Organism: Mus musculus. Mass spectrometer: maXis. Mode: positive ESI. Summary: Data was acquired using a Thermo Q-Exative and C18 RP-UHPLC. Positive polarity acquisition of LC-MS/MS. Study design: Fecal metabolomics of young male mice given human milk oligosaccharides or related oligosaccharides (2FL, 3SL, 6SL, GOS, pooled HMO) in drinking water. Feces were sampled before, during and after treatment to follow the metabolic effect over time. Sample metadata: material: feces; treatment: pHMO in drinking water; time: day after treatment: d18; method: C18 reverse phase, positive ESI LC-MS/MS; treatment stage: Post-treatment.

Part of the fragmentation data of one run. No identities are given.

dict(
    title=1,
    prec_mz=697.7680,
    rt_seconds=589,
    ms2=[(115.0700,2),(117.0865,2),(439.2592,1),(447.2727,1),(463.2655,1),(593.3659,1),(621.3898,1),(649.3996,1),(651.3967,1),(697.7684,100)]
)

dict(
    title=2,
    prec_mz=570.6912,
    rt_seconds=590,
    ms2=[(351.7179,1),(389.2293,4),(390.2302,2),(409.2446,2),(429.2715,2),(447.2734,3),(467.2802,2),(505.3131,3),(563.3455,2),(570.6908,100)]
)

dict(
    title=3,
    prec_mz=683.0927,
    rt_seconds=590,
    ms2=[(117.0860,2),(175.1225,2),(405.2278,2),(463.2646,2),(482.7916,2),(634.3998,2),(634.7337,2),(679.4158,2),(679.6576,2),(683.0918,100)]
)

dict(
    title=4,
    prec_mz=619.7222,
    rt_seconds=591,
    ms2=[(331.1916,1),(347.1805,1),(389.2354,2),(395.2282,1),(433.2591,2),(447.2725,2),(448.2816,1),(477.2796,1),(539.9815,2),(619.7214,100)]
)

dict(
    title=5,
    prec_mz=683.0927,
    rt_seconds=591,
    ms2=[(115.0681,1),(133.0846,1),(361.2028,1),(389.2313,1),(417.2502,2),(463.2651,1),(505.3110,1),(555.3376,1),(637.3874,1),(683.0922,100)]
)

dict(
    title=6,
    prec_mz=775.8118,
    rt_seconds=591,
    ms2=[(133.0807,2),(188.0962,2),(432.2437,2),(447.2501,1),(490.2904,2),(721.4370,2),(726.7853,1),(727.1139,4),(727.4525,4),(775.8122,100)]
)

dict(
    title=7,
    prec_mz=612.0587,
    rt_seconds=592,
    ms2=[(117.0862,70),(389.2319,94),(395.2352,75),(419.2415,100),(438.2671,69),(447.2723,89),(477.2778,77),(496.3091,67),(505.3092,69),(609.8582,70)]
)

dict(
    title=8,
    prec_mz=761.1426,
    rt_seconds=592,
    ms2=[(89.0595,2),(175.1274,2),(419.2443,2),(548.3252,2),(712.1055,3),(712.4370,3),(712.7773,3),(713.1089,2),(713.4413,2),(761.1434,100)]
)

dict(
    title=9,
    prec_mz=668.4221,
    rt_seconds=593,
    ms2=[(115.0717,2),(157.1137,2),(361.2062,2),(405.2320,2),(419.2439,2),(477.2848,2),(619.7247,2),(620.0590,2),(665.7389,2),(668.4213,100)]
)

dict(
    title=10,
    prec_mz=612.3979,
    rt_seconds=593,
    ms2=[(175.1230,76),(331.1941,82),(361.2038,99),(366.2115,67),(380.2272,68),(389.2384,100),(419.2429,71),(424.2550,88),(447.2738,75),(453.2749,73)]
)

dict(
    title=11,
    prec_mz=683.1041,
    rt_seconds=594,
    ms2=[(380.2353,1),(389.2367,1),(403.2344,1),(432.2586,1),(447.2792,1),(461.2750,1),(505.3168,2),(563.3615,1),(621.3976,1),(683.1040,100)]
)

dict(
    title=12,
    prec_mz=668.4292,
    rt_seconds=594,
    ms2=[(99.0773,1),(108.0822,2),(115.0716,1),(117.0867,2),(157.1183,1),(175.1290,1),(389.2420,1),(424.2525,1),(447.2782,2),(668.4282,100)]
)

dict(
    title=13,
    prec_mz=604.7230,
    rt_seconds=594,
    ms2=[(115.0725,1),(117.0878,3),(431.7695,2),(433.2635,2),(447.2779,2),(460.7883,2),(487.3068,2),(505.3173,2),(563.3486,1),(604.7220,100)]
)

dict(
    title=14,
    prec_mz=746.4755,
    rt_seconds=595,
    ms2=[(87.0417,1),(99.0782,2),(117.0855,2),(417.2513,1),(446.2668,1),(449.2580,1),(512.3029,1),(697.7723,2),(698.1111,3),(746.4762,100)]
)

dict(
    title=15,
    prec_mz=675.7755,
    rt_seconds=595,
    ms2=[(319.1620,68),(374.2179,67),(389.2387,100),(403.2343,94),(432.7565,76),(433.2606,66),(447.2803,95),(461.2755,88),(490.2952,86),(548.3423,74)]
)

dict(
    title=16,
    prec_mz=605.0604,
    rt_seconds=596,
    ms2=[(375.2291,2),(389.2426,2),(402.2492,1),(409.2558,2),(431.2661,1),(433.2683,2),(447.2792,2),(460.2922,2),(487.3123,1),(605.0596,100)]
)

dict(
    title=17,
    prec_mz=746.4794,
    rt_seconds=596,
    ms2=[(133.0804,1),(177.1073,1),(381.2186,1),(395.2385,1),(417.2472,1),(447.2757,1),(463.2749,1),(477.2890,1),(698.1113,1),(746.4798,100)]
)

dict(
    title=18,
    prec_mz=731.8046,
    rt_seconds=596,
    ms2=[(133.0833,2),(157.1176,2),(439.2622,2),(468.2842,1),(683.1048,2),(683.4376,3),(709.4527,1),(728.7861,1),(729.1107,1),(731.8047,100)]
)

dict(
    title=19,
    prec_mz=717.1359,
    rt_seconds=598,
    ms2=[(115.0735,2),(117.0889,2),(133.0821,1),(391.2196,2),(668.1014,4),(668.4353,3),(668.7690,2),(669.4401,2),(682.6815,2),(717.1337,100)]
)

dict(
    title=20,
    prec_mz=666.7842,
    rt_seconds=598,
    ms2=[(117.0892,67),(389.2446,53),(410.2454,70),(439.2689,72),(447.2840,62),(468.2907,58),(505.3250,66),(621.4092,60),(663.4208,100),(663.7592,62)]
)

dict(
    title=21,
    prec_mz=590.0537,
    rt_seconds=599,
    ms2=[(117.0865,2),(331.2063,1),(389.2456,3),(447.2849,4),(496.3184,2),(503.3118,1),(505.3266,2),(563.3661,2),(587.3995,1),(590.0541,100)]
)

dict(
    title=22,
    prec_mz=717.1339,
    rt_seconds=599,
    ms2=[(99.0786,1),(117.0909,1),(255.1538,2),(395.2438,1),(417.2514,1),(446.2767,1),(475.2989,1),(497.3098,1),(668.7740,2),(717.1342,100)]
)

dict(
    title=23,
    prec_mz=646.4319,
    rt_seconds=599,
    ms2=[(117.0887,70),(313.1925,70),(380.2358,59),(389.2420,71),(405.2384,62),(438.2758,62),(446.2769,100),(447.2821,90),(475.2962,88),(504.3161,56)]
)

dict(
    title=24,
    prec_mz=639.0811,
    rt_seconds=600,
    ms2=[(175.1278,1),(389.2414,3),(419.2497,2),(424.2618,1),(447.2779,3),(453.2803,1),(477.2888,2),(505.3254,2),(621.4041,2),(639.0806,100)]
)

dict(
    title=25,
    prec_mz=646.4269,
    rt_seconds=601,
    ms2=[(331.1957,73),(347.1922,98),(388.2303,91),(389.2386,100),(417.2518,92),(438.2722,72),(446.2679,98),(447.2817,94),(463.2747,70),(475.2904,82)]
)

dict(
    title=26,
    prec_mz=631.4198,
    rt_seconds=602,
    ms2=[(117.0881,100),(366.2217,86),(389.2420,78),(395.2422,100),(424.2612,95),(438.2795,85),(447.2835,100),(453.2790,83),(482.3041,78),(511.3210,76)]
)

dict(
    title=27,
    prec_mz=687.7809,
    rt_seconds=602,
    ms2=[(175.1284,2),(361.2091,2),(424.2585,2),(505.3221,2),(638.7487,2),(639.0861,4),(639.4168,2),(671.6699,2),(684.7680,2),(687.7797,100)]
)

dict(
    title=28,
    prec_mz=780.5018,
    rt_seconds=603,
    ms2=[(389.2261,2),(687.7640,2),(716.7973,2),(726.1228,2),(726.4561,2),(731.4634,2),(731.8063,5),(732.1395,3),(732.4685,3),(780.5019,100)]
)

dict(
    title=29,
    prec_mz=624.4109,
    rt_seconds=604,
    ms2=[(108.0844,2),(380.2349,2),(389.2453,3),(402.2476,2),(438.2778,2),(447.2821,2),(505.3258,3),(621.4115,2),(622.0170,11),(624.4093,100)]
)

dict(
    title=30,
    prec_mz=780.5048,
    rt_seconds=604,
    ms2=[(175.1303,2),(453.2749,2),(454.2728,2),(521.3190,2),(702.4438,2),(726.4598,3),(731.4748,2),(731.8096,2),(732.1462,2),(780.5042,100)]
)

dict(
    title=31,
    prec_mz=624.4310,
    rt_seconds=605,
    ms2=[(375.2396,2),(431.2851,2),(433.2824,2),(447.3010,2),(460.3088,2),(505.3398,2),(607.4142,1),(621.4255,2),(622.0400,5),(624.4315,100)]
)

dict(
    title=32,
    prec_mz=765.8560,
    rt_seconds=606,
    ms2=[(177.1162,1),(402.2659,1),(475.3103,1),(521.3276,2),(679.4653,1),(711.4781,2),(716.8170,3),(717.1570,5),(717.4941,3),(765.8556,100)]
)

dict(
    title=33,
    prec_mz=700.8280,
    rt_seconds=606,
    ms2=[(117.0927,43),(374.2333,33),(435.2624,35),(447.3010,59),(490.3164,59),(563.3832,33),(697.1376,72),(697.4694,100),(697.8089,57),(698.1363,38)]
)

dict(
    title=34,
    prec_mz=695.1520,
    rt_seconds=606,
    ms2=[(345.2062,75),(389.2558,74),(403.2550,72),(432.2737,81),(438.2944,66),(447.2972,77),(461.2952,100),(490.8195,73),(672.7899,77),(673.1280,79)]
)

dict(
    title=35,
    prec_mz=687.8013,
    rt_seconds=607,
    ms2=[(117.0913,1),(389.2538,1),(439.2796,1),(447.2942,2),(468.3018,1),(505.3397,1),(555.3639,1),(621.4217,1),(679.4666,1),(687.8019,100)]
)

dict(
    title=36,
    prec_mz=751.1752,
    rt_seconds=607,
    ms2=[(403.2515,2),(410.2579,2),(468.2989,2),(541.3417,2),(687.4604,2),(702.1342,2),(702.4785,4),(702.8129,3),(703.1528,2),(751.1754,100)]
)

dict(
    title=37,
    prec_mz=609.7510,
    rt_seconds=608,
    ms2=[(117.0914,1),(371.2442,2),(389.2540,3),(390.2588,1),(409.2673,3),(447.2954,3),(505.3375,2),(506.3392,1),(563.3787,3),(609.7500,100)]
)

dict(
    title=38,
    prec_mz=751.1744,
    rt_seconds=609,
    ms2=[(115.0783,1),(133.0876,1),(175.1341,1),(371.2422,1),(505.3348,2),(505.8144,1),(570.3680,1),(702.4832,1),(702.8120,2),(751.1749,100)]
)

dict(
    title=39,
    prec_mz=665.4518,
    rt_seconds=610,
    ms2=[(359.2193,56),(405.2415,62),(409.2607,59),(417.2613,69),(446.2784,100),(447.2856,61),(463.2858,49),(475.2999,60),(475.8086,52),(504.3228,53)]
)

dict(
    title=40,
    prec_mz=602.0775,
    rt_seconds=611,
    ms2=[(117.0892,68),(313.1957,56),(380.2412,64),(389.2484,92),(409.2614,85),(438.2829,100),(447.2885,92),(467.3030,64),(496.3243,63),(505.3307,61)]
)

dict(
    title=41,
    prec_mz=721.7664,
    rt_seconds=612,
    ms2=[(117.0816,2),(380.2147,1),(388.2082,1),(453.2521,1),(460.2609,1),(672.7378,1),(673.0684,2),(673.4089,2),(673.7314,3),(721.7670,100)]
)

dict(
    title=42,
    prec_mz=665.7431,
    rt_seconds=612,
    ms2=[(359.1936,69),(380.2242,74),(388.2172,69),(409.2346,69),(417.2301,66),(446.2572,100),(447.2580,95),(463.2540,67),(475.2715,65),(505.3006,68)]
)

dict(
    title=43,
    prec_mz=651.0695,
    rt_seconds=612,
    ms2=[(117.0831,76),(233.1545,56),(380.2171,59),(395.2209,97),(409.2373,56),(419.2312,77),(424.2412,100),(447.2611,76),(482.2777,65),(649.3784,65)]
)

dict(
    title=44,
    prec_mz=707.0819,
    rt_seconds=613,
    ms2=[(361.1917,3),(447.2486,2),(651.3690,2),(658.0529,2),(658.3899,5),(658.7230,4),(687.3965,2),(687.7382,2),(704.3983,2),(707.0820,100)]
)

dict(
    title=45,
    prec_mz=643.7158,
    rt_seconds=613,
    ms2=[(99.0712,2),(233.1571,3),(361.1863,2),(375.2024,2),(389.2195,4),(431.2382,2),(447.2555,3),(505.2929,3),(621.3555,3),(643.7133,100)]
)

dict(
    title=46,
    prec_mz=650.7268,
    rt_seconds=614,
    ms2=[(117.0816,54),(361.1877,45),(380.2141,49),(389.2186,56),(402.2196,44),(419.2262,49),(447.2533,100),(453.2528,56),(496.2925,44),(511.2855,47)]
)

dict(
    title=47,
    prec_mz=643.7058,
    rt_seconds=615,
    ms2=[(117.0794,1),(351.1866,1),(389.2090,2),(409.2287,1),(431.2344,2),(447.2471,2),(545.3110,1),(563.3195,2),(607.3428,1),(643.7061,100)]
)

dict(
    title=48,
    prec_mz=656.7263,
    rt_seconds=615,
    ms2=[(175.1150,87),(431.2392,83),(447.2480,100),(482.2657,80),(535.2946,71),(563.3208,80),(609.3451,74),(609.6869,74),(651.3672,72),(653.3633,95)]
)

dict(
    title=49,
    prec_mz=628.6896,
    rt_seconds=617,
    ms2=[(108.0713,3),(313.1624,4),(389.2043,2),(409.2188,4),(447.2433,4),(467.2587,3),(505.2721,4),(563.3126,3),(621.3444,3),(628.6887,100)]
)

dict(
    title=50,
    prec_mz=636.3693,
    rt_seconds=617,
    ms2=[(380.2018,52),(389.2079,44),(402.2130,46),(431.2278,45),(433.2313,43),(438.2373,100),(447.2434,46),(460.2478,52),(467.2525,46),(467.7520,50)]
)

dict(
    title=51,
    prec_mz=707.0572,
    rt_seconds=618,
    ms2=[(117.0774,1),(381.1849,1),(389.2043,1),(409.2165,1),(438.2328,1),(447.2378,1),(468.2398,1),(497.2613,1),(679.3752,1),(707.0580,100)]
)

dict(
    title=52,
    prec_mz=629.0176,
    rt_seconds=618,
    ms2=[(313.1598,1),(331.1691,2),(389.2030,4),(438.7348,1),(447.2393,3),(467.2529,1),(505.2740,2),(621.3446,2),(627.3246,1),(629.0183,100)]
)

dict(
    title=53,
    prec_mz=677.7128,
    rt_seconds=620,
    ms2=[(108.0732,2),(157.1042,2),(389.2064,2),(447.2389,3),(651.3503,2),(674.8616,3),(675.1149,4),(675.3584,3),(675.6100,3),(677.7116,100)]
)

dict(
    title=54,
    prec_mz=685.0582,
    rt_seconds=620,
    ms2=[(347.1620,77),(380.1983,69),(389.2046,95),(409.2200,78),(417.2127,69),(446.2310,69),(447.2388,100),(505.2736,71),(628.6778,67),(643.3599,72)]
)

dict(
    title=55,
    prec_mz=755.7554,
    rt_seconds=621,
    ms2=[(115.0612,2),(374.1897,1),(432.2213,1),(439.2224,1),(477.2519,1),(706.7260,3),(707.0612,2),(707.4067,2),(708.0588,2),(755.7554,100)]
)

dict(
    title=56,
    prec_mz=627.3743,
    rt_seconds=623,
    ms2=[(380.2042,43),(380.7044,40),(389.2103,65),(409.2230,73),(438.2408,59),(447.2457,100),(467.2597,64),(505.2817,78),(563.3188,42),(621.3514,66)]
)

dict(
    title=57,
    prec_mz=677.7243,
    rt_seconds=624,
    ms2=[(351.1922,1),(361.1816,1),(389.2121,1),(438.2426,1),(447.2491,1),(482.2647,1),(563.3171,1),(621.3516,1),(629.0280,1),(677.7247,100)]
)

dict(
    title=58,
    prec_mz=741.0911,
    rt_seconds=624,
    ms2=[(117.0764,1),(388.2062,1),(432.2245,2),(461.2459,1),(505.2850,2),(679.3910,1),(692.0629,1),(692.3968,2),(692.7275,2),(741.0910,100)]
)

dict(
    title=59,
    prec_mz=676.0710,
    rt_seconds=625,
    ms2=[(117.0791,75),(389.2075,82),(419.2202,77),(424.2269,72),(447.2487,90),(505.2818,63),(511.7806,58),(563.3189,66),(628.6922,93),(629.0288,100)]
)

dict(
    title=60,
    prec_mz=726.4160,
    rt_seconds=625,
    ms2=[(99.0687,2),(115.0640,2),(395.2124,2),(468.2568,2),(677.3834,4),(677.7233,6),(678.0549,7),(678.3888,1),(678.7215,2),(726.4166,100)]
)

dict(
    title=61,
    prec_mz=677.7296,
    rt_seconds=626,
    ms2=[(175.1152,1),(389.2168,1),(424.2318,1),(438.2430,1),(447.2520,1),(482.2670,1),(505.2887,1),(563.3173,1),(651.3723,1),(677.7303,100)]
)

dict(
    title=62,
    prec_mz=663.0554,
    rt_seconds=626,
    ms2=[(117.0800,1),(175.1140,1),(375.1986,1),(409.2291,2),(431.2395,1),(433.2356,2),(447.2491,2),(460.2564,1),(491.2719,1),(663.0551,100)]
)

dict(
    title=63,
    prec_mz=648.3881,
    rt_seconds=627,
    ms2=[(273.1592,3),(389.2223,4),(438.2523,3),(445.2418,3),(447.2546,4),(448.2576,3),(467.2695,3),(505.2957,3),(629.3661,4),(648.3880,100)]
)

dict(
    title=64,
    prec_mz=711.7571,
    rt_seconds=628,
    ms2=[(117.0818,2),(447.2518,2),(662.7261,4),(663.0573,6),(663.3943,6),(663.7298,2),(664.0678,2),(678.6432,2),(709.4207,2),(711.7563,100)]
)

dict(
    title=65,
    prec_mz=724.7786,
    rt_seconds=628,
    ms2=[(117.0812,37),(497.2819,43),(497.7848,46),(555.3135,35),(677.4021,83),(677.7344,100),(678.0704,63),(721.4177,34),(721.7615,51),(722.0880,36)]
)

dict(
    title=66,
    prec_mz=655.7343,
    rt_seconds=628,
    ms2=[(117.0813,100),(373.2084,82),(375.2040,85),(402.2267,95),(431.2425,73),(438.2487,93),(447.2546,82),(460.2644,84),(467.2721,96),(489.2807,74)]
)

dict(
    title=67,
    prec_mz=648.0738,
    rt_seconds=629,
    ms2=[(331.1928,1),(389.2304,2),(447.2714,3),(467.2835,2),(505.3107,2),(525.3207,2),(563.3458,2),(621.3863,2),(645.8927,2),(648.0740,100)]
)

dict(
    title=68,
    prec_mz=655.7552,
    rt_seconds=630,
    ms2=[(344.1991,55),(375.2158,72),(389.2322,100),(402.2390,81),(438.2612,56),(447.2682,88),(489.2930,58),(496.3022,58),(518.3202,84),(518.8156,55)]
)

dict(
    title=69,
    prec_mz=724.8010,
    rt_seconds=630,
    ms2=[(389.2313,71),(410.2368,68),(438.2658,66),(447.2663,75),(468.2731,65),(505.3072,68),(677.7607,75),(721.1115,84),(721.4471,72),(721.7714,100)]
)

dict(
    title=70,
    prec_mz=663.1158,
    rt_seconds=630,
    ms2=[(117.0914,1),(389.2490,1),(402.2600,1),(409.2666,1),(433.2758,1),(447.2894,1),(460.2991,1),(518.8454,1),(621.4195,1),(663.1160,100)]
)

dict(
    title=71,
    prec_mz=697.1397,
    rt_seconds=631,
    ms2=[(447.2904,3),(511.3365,3),(648.0990,3),(648.4391,5),(648.7748,5),(649.1055,3),(649.4426,3),(677.4545,3),(677.7841,4),(697.1384,100)]
)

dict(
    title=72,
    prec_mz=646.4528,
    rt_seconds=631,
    ms2=[(351.2223,45),(380.2430,67),(389.2470,100),(409.2664,73),(438.2865,70),(447.2920,77),(467.3081,52),(505.3349,61),(563.3754,50),(621.4193,57)]
)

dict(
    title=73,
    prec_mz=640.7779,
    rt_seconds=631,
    ms2=[(380.2457,53),(380.7444,44),(389.2505,79),(409.2674,56),(438.2869,100),(447.2914,82),(467.3064,88),(496.3280,73),(505.3343,51),(621.4147,49)]
)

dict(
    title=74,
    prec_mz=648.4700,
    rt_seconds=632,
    ms2=[(409.2843,1),(438.3054,1),(447.3142,2),(467.3278,1),(496.3502,1),(505.3547,2),(563.3994,2),(645.7035,1),(645.9517,2),(648.4704,100)]
)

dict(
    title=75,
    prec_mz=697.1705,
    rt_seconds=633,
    ms2=[(117.0947,1),(419.2803,2),(438.3016,1),(496.3544,1),(621.4449,1),(648.4707,3),(648.8048,3),(649.1367,3),(651.4603,1),(697.1703,100)]
)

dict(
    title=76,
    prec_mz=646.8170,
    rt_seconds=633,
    ms2=[(380.2626,64),(389.2670,82),(409.2839,46),(438.3067,54),(447.3121,100),(448.3139,38),(496.3501,40),(505.3568,66),(563.3987,46),(621.4464,73)]
)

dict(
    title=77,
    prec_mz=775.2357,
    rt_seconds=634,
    ms2=[(424.3006,2),(432.2901,2),(454.3119,2),(696.8482,2),(726.5325,6),(726.8701,3),(727.1988,3),(727.5388,2),(755.5539,2),(775.2366,100)]
)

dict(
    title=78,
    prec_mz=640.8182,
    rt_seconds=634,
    ms2=[(117.0972,73),(313.2186,55),(380.2717,72),(389.2751,95),(409.2931,94),(438.3138,76),(447.3193,85),(467.3360,100),(467.8368,58),(496.3581,61)]
)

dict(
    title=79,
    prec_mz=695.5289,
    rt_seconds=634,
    ms2=[(117.0987,19),(409.2903,20),(424.3003,26),(453.3184,25),(467.3353,24),(482.3454,20),(648.1453,98),(648.4822,100),(648.8162,56),(679.5011,20)]
)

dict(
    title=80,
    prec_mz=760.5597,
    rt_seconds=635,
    ms2=[(117.0971,3),(711.5214,8),(711.8551,11),(712.1913,12),(712.5291,3),(712.8597,3),(725.5157,2),(741.2013,3),(741.5473,2),(760.5582,100)]
)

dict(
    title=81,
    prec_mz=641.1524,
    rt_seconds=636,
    ms2=[(351.2451,44),(380.2690,53),(389.2726,71),(409.2900,100),(438.3126,72),(438.8199,42),(447.3183,65),(467.3375,68),(467.8380,44),(496.3589,73)]
)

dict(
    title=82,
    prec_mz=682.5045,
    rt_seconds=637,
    ms2=[(117.0979,2),(373.2550,2),(380.2654,2),(438.3124,1),(489.3516,1),(505.3674,1),(563.4145,2),(621.4514,1),(679.4918,1),(682.5037,100)]
)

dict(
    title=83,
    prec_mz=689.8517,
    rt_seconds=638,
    ms2=[(117.0969,68),(395.2753,66),(402.2812,59),(424.2987,58),(438.3136,52),(453.3190,54),(467.3339,60),(482.3419,66),(648.1417,100),(648.4751,96)]
)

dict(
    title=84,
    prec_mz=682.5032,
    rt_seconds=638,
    ms2=[(117.0965,1),(375.2552,1),(431.3003,2),(431.8047,1),(433.3030,1),(438.3113,2),(447.3177,1),(505.3657,1),(679.4980,1),(682.5034,100)]
)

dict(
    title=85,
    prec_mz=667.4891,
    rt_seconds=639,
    ms2=[(101.1030,2),(158.9700,2),(195.1619,3),(447.3212,3),(505.3585,3),(621.4528,2),(648.1402,7),(648.4766,8),(648.8116,4),(667.4906,100)]
)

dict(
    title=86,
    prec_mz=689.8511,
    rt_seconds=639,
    ms2=[(419.2856,72),(424.2923,87),(431.3051,65),(438.3088,65),(453.3177,86),(648.1414,65),(648.4764,66),(667.4979,77),(667.8223,100),(668.1540,66)]
)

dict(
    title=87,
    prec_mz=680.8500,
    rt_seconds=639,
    ms2=[(402.2835,100),(431.3037,75),(433.3020,62),(447.3199,68),(467.3347,50),(489.3467,60),(491.3438,53),(563.4089,57),(621.4524,66),(678.7328,54)]
)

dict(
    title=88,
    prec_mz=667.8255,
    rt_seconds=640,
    ms2=[(313.2132,2),(331.2263,2),(371.2615,2),(389.2722,2),(438.3117,4),(447.3166,3),(505.3613,3),(648.1399,6),(648.4775,4),(667.8270,100)]
)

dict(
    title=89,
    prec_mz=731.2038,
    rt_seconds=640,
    ms2=[(402.2776,2),(446.8083,2),(591.9286,2),(682.1639,5),(682.5042,5),(682.8345,10),(683.1707,3),(683.5002,2),(711.8555,2),(731.2039,100)]
)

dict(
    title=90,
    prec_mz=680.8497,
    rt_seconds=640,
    ms2=[(373.2570,73),(389.2730,81),(431.3047,75),(433.3033,77),(447.3184,89),(460.3269,74),(489.3491,100),(505.3627,79),(563.4050,86),(621.4512,77)]
)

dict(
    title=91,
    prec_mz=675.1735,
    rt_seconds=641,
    ms2=[(373.2579,65),(402.2815,84),(409.2904,47),(431.3050,100),(431.8005,58),(438.3119,85),(447.3182,62),(460.3239,84),(496.3598,73),(518.3721,47)]
)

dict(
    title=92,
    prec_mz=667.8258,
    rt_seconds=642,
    ms2=[(233.1888,2),(380.2679,1),(389.2715,1),(409.2878,2),(447.3212,2),(467.3341,1),(505.3627,1),(563.4069,1),(621.4553,1),(667.8256,100)]
)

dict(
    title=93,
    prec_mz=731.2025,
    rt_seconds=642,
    ms2=[(359.2432,1),(431.3006,1),(446.3063,1),(467.3365,2),(682.1664,3),(682.2505,2),(682.5042,5),(682.8327,4),(683.1664,3),(731.2022,100)]
)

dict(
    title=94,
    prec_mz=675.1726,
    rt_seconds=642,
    ms2=[(344.2376,83),(373.2586,96),(375.2540,70),(402.2780,83),(431.3011,96),(433.3018,85),(438.3107,64),(447.3176,73),(489.3483,100),(518.8743,59)]
)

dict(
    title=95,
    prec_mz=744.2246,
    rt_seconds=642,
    ms2=[(410.2796,65),(439.3028,79),(497.3447,69),(526.3748,70),(696.8450,74),(697.1768,66),(697.8575,82),(740.5316,100),(740.8728,90),(741.1995,83)]
)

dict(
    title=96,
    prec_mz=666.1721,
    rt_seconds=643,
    ms2=[(389.2708,91),(409.2878,79),(438.3139,89),(438.8120,80),(447.3164,92),(496.3600,77),(496.8512,62),(505.3660,79),(563.4066,87),(621.4567,100)]
)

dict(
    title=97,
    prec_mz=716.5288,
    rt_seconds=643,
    ms2=[(99.0855,3),(424.2884,3),(563.4134,2),(667.4932,6),(667.8317,13),(668.1606,8),(668.4973,7),(696.8508,3),(697.1868,5),(716.5296,100)]
)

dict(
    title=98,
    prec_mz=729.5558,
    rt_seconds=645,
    ms2=[(388.2702,31),(409.2938,30),(417.2920,42),(446.3136,31),(447.3215,34),(475.3348,37),(682.1734,70),(682.5039,100),(682.8395,68),(726.5262,31)]
)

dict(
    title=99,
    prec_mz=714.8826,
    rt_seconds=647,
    ms2=[(233.1920,16),(380.2674,21),(395.2775,17),(482.3445,29),(563.4155,17),(667.4993,100),(667.8329,95),(668.1661,88),(668.5032,29),(709.5197,16)]
)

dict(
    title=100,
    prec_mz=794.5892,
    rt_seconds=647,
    ms2=[(667.5125,4),(682.5059,4),(716.8657,4),(730.8815,5),(731.2028,4),(745.5563,6),(745.9041,7),(746.2349,5),(746.5584,6),(794.5886,100)]
)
